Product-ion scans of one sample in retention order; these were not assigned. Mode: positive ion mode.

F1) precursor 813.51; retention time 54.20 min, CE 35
519.42	51
520.47	71
521.46	36
535.42	70
536.40	100
537.44	49
744.59	4
745.58	3

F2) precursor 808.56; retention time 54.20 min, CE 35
325.37	30
449.76	18
497.40	19
513.32	26
517.50	21
519.27	22
535.35	20
553.33	34
565.14	25
661.66	22
681.22	19
721.67	23
745.50	17
763.55	51
764.47	16
777.61	34
791.58	100
792.79	19

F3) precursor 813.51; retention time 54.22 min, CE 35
519.37	81
520.42	18
533.41	4
535.34	100
536.39	25
743.50	3

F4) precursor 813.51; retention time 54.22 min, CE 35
519.39	66
520.39	19
535.33	100
536.38	27
743.50	4

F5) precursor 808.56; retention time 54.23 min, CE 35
389.47	32
458.61	45
475.24	33
507.13	49
519.83	69
530.75	34
543.46	40
586.20	45
628.48	39
666.67	72
678.33	34
719.79	44
749.80	67
762.41	44
763.39	80
765.45	55
790.16	100
790.77	81

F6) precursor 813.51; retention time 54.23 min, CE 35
519.45	48
520.43	63
521.40	30
535.43	74
536.42	100
537.37	44
744.55	4
745.64	3

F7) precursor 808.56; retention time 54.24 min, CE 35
345.46	25
501.56	35
507.32	31
509.87	26
519.34	69
531.48	49
536.02	37
545.31	25
553.50	69
577.55	27
617.69	28
633.91	26
679.58	26
695.52	33
749.45	52
763.45	67
777.53	32
791.54	100

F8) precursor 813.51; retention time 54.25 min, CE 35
519.38	78
520.41	18
533.43	5
535.36	100
536.47	22

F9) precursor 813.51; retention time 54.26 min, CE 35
519.47	58
520.46	17
535.40	100
536.43	39

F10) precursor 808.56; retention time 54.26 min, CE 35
406.11	25
517.42	32
529.59	31
577.33	39
590.58	31
607.48	25
608.39	26
707.72	25
736.81	43
746.74	30
747.39	50
748.54	53
749.42	29
762.70	59
763.69	38
789.64	27
790.74	100
808.95	71

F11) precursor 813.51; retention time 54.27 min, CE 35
519.45	36
520.44	57
521.43	29
535.39	69
536.41	100
537.40	49
744.46	3

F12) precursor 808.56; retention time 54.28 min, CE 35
272.38	23
452.57	26
465.50	32
497.54	23
498.62	30
519.20	37
529.21	34
553.46	51
595.66	27
609.55	34
667.61	28
735.64	23
763.75	40
765.15	32
766.59	29
777.60	29
791.61	100
792.81	28

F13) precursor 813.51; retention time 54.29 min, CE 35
519.39	79
520.41	24
533.45	15
534.72	10
535.39	100
536.38	28

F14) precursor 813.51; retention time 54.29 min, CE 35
519.37	53
520.42	20
535.35	100
536.42	36

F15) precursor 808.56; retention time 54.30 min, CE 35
531.31	42
553.46	31
589.03	29
606.48	22
640.72	23
666.52	24
681.40	23
731.18	23
740.85	26
744.79	23
748.69	54
749.66	32
763.50	57
772.89	24
773.50	32
778.90	30
790.38	100
808.69	30

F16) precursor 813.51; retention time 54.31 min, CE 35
519.41	40
520.40	58
521.41	34
535.35	69
536.40	100
537.40	71

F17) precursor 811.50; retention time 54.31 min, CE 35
315.36	5
519.43	100
520.44	5
533.38	66
534.50	3

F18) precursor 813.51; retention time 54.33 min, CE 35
519.40	89
520.37	28
521.52	5
533.41	32
534.38	10
535.33	100
536.42	22

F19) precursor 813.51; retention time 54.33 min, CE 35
519.44	63
520.43	24
521.47	6
535.34	100
536.43	39

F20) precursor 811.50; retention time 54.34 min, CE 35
315.31	5
519.39	100
520.40	5
533.39	94
534.43	5

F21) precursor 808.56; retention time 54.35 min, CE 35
255.26	33
510.54	29
531.49	30
533.50	33
538.39	29
552.40	36
553.38	97
666.16	42
677.36	34
723.61	46
749.50	93
762.20	38
763.54	30
773.41	33
774.48	30
775.94	60
786.82	36
790.51	100

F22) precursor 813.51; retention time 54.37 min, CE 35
315.40	3
519.41	100
520.40	32
521.50	6
533.39	54
534.34	15
535.38	83
536.46	20

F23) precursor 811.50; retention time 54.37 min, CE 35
315.33	4
519.39	98
520.40	4
533.36	100
534.31	6

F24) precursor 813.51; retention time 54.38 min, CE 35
519.39	80
520.41	38
521.45	11
533.32	3
534.72	12
535.37	100
536.41	48
743.53	3

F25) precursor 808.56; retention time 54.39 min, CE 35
455.45	46
529.44	83
547.63	41
549.58	53
550.45	46
629.57	72
667.45	48
678.51	34
727.51	39
734.59	37
745.39	61
748.79	49
749.78	48
758.68	34
762.67	64
773.54	33
789.91	72
790.79	100

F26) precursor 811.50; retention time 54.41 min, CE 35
315.30	4
519.38	74
520.40	17
533.38	100
534.40	23
535.46	4
630.44	5
631.47	5
793.36	3

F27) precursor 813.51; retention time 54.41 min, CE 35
519.40	98
520.41	25
521.47	10
533.49	22
534.49	36
535.39	100

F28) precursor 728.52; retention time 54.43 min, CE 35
453.68	10
454.58	9
473.43	9
475.62	11
489.27	7
599.59	100
640.39	10
643.54	15
667.94	9
669.69	22
670.66	17
682.95	11
683.72	12
685.63	8
693.71	18
709.60	51
710.66	78
711.31	56

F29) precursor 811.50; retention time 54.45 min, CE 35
315.41	4
519.42	74
520.37	14
533.39	100
534.45	28
535.44	5
629.76	4
630.70	8
631.57	6
649.50	3
775.15	3
792.49	4

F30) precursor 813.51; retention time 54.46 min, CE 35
519.37	79
520.41	15
521.45	11
533.45	11
534.56	20
535.39	100

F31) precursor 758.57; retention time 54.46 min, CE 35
281.20	54
447.20	25
476.70	28
480.48	24
502.65	50
600.00	30
600.93	46
669.43	41
670.72	47
672.99	36
673.60	38
697.57	60
698.74	39
699.74	44
713.61	30
739.64	100
740.55	87
741.44	54

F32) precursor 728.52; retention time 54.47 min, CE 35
323.32	11
339.67	7
454.36	11
455.42	11
465.46	8
473.33	11
514.98	7
599.55	100
640.58	8
665.50	10
669.48	26
670.73	11
682.60	11
683.58	14
684.46	9
709.90	44
710.69	28
711.30	95

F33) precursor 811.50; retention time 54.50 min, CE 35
315.34	4
519.32	100
520.47	7
533.41	76
534.49	4

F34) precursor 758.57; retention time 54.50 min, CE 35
281.16	47
502.51	25
503.32	41
599.50	24
600.65	42
627.53	29
628.50	33
641.71	38
655.65	28
657.73	29
673.43	45
695.80	39
697.71	58
698.75	30
699.76	50
711.82	42
739.64	100
740.73	93

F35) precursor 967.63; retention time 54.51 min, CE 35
521.38	7
525.43	3
683.43	100
684.51	6
687.43	36
805.62	9

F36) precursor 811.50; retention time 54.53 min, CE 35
315.24	4
519.37	100
533.43	42
534.31	3

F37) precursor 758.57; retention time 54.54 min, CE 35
281.41	41
437.18	19
461.46	23
462.48	19
476.58	21
502.64	46
599.90	21
600.72	27
657.72	24
669.67	23
673.46	20
695.76	25
698.51	23
699.62	35
711.72	21
739.71	100
740.73	52
741.45	41

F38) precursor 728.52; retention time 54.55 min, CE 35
333.30	12
453.36	13
454.39	13
473.07	13
495.91	12
538.29	9
566.55	11
599.47	92
665.39	12
667.99	13
669.68	26
682.58	20
683.71	10
684.67	11
708.96	9
709.62	45
710.65	33
711.35	100

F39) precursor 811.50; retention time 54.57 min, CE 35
315.36	4
519.39	100
520.40	24
533.36	36
534.39	8
630.58	3
631.61	4

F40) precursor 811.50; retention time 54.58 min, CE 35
315.38	5
519.39	100
520.40	37
533.40	35
534.37	12

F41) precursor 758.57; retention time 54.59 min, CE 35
281.19	85
429.02	27
465.43	20
487.30	28
501.56	27
502.30	30
557.49	20
600.34	25
627.58	23
649.46	22
673.45	29
683.52	25
697.86	63
698.68	51
699.65	70
713.74	27
739.59	100
740.49	71

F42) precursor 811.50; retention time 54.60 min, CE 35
315.35	5
519.37	100
520.39	24
533.39	34
534.42	10

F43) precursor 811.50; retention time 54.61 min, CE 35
315.34	5
519.34	100
520.38	42
533.38	36
534.37	14

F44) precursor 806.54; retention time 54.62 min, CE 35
297.59	13
382.70	14
521.48	21
522.60	24
528.35	17
618.62	13
623.78	20
638.42	16
641.32	18
665.32	30
718.42	12
721.52	19
746.58	28
747.34	100
761.54	15
763.46	29
787.83	29
788.79	60

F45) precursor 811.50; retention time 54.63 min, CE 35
315.33	6
316.43	4
519.34	97
520.36	100
521.43	45
533.42	24
534.38	38
535.38	39

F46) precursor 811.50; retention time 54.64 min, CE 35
315.28	4
519.37	100
520.36	25
533.43	42
534.40	12

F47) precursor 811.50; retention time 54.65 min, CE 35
315.30	6
519.37	100
520.39	43
533.42	41
534.39	18

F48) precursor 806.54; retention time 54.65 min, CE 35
336.06	23
374.59	20
409.41	22
496.53	34
520.30	26
528.39	23
551.38	33
617.54	19
641.67	33
644.72	25
665.40	34
676.49	22
732.57	23
747.41	97
748.73	22
763.44	28
787.60	47
788.53	100

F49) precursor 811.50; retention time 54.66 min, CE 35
315.37	5
316.42	3
519.41	89
520.43	100
521.42	39
533.40	30
534.42	44
535.39	34

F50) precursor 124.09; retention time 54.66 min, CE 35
82.99	100
107.02	17
124.12	13

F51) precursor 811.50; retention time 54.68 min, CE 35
315.35	5
519.42	100
520.42	24
533.36	47
534.32	14

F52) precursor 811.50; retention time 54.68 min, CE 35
315.32	5
519.40	100
520.43	34
533.38	47
534.38	17

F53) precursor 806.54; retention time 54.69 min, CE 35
498.29	41
520.52	35
521.40	52
522.55	44
541.62	46
623.75	51
641.64	60
657.60	44
718.47	36
721.83	36
731.61	43
732.46	56
743.84	39
747.05	41
747.66	100
748.62	36
760.74	34
788.65	48

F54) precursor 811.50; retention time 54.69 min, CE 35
315.29	6
316.30	4
519.43	87
520.43	100
521.43	41
533.34	35
534.37	58
535.46	38

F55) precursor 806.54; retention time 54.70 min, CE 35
387.60	41
497.45	36
547.49	26
551.41	100
575.73	21
585.83	22
589.27	23
662.73	22
665.43	34
689.67	22
747.58	96
748.42	27
761.57	81
764.56	26
786.81	28
788.46	24
789.64	96
790.68	21

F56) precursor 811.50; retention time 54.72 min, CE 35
315.37	7
519.37	100
520.43	27
533.35	62
534.39	15

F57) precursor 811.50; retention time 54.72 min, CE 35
315.28	5
519.43	100
520.38	24
533.38	63
534.38	17

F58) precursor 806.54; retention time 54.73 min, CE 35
421.42	21
496.18	33
497.39	21
520.29	31
521.35	22
522.45	21
527.88	23
574.27	24
607.82	20
623.44	45
632.80	21
641.52	22
679.53	21
719.54	21
732.53	22
746.98	45
747.66	100
788.49	68

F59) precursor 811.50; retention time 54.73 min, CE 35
315.32	6
316.38	3
519.47	87
520.42	100
521.38	49
533.36	48
534.41	77
535.42	51
650.59	3

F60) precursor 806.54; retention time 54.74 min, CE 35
475.45	25
493.46	31
497.57	22
507.51	28
535.60	17
551.43	100
645.76	17
665.70	21
666.65	19
675.30	19
683.70	22
721.60	45
731.28	22
733.49	22
747.60	39
748.45	52
761.65	74
789.72	43

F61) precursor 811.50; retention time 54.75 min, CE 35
315.22	4
519.34	100
520.40	21
533.41	68
534.35	16

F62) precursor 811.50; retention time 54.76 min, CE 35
315.27	4
519.43	100
520.44	34
533.39	62
534.41	26

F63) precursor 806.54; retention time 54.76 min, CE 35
520.17	74
521.39	75
525.50	42
528.57	29
549.52	34
598.63	30
641.79	46
665.70	40
728.11	40
746.84	100
747.61	64
761.66	34
762.85	35
763.77	83
771.39	31
787.29	30
788.12	88
789.06	42

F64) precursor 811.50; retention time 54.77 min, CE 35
315.31	7
316.26	5
519.42	87
520.46	100
521.43	53
533.38	49
534.32	77
535.36	48

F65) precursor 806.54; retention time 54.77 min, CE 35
457.26	18
477.42	24
497.16	17
520.54	15
551.34	100
552.56	23
617.86	15
641.41	15
666.60	17
721.50	16
732.32	23
744.56	18
747.24	15
748.27	43
749.32	20
761.40	50
787.20	17
789.42	81

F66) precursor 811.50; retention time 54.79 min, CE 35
315.27	5
519.41	100
520.39	26
533.37	64
534.36	16
649.46	3

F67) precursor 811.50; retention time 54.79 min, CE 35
315.32	4
519.38	100
520.40	30
533.34	57
534.36	18

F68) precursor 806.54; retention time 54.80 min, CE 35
496.48	23
519.41	44
520.73	31
521.45	81
522.21	31
527.07	38
528.34	22
551.45	56
552.48	25
577.45	34
640.55	28
665.47	51
686.65	23
689.47	42
721.76	35
747.55	77
787.75	39
788.64	100

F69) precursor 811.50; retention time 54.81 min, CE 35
315.35	6
316.33	3
519.41	78
520.43	100
521.41	44
533.37	36
534.38	63
535.39	36
650.58	3

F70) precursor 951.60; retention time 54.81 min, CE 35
511.55	3
519.40	6
673.51	37
681.44	100
682.49	6
789.63	9

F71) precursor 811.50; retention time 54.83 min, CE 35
315.27	6
519.40	100
520.39	27
533.39	59
534.46	16

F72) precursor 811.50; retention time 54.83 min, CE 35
315.32	5
519.41	100
520.43	26
533.35	55
534.37	14

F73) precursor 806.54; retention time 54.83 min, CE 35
333.40	22
480.24	18
497.58	48
520.18	35
521.42	31
526.69	20
528.62	17
551.46	52
623.49	21
665.57	44
742.81	38
746.78	100
747.46	83
761.04	20
761.75	19
787.74	43
788.41	36
789.09	17

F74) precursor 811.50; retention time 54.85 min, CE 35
315.39	6
519.44	80
520.41	100
521.38	41
533.38	40
534.37	60
535.40	28

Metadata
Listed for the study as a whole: Medicago truncatula, blank sample
Instrument: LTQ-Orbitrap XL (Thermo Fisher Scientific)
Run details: cultivar: Jemalong A17; tissue: shoot; organism: Medicago truncatula; treatment: 18O-labeled
Study: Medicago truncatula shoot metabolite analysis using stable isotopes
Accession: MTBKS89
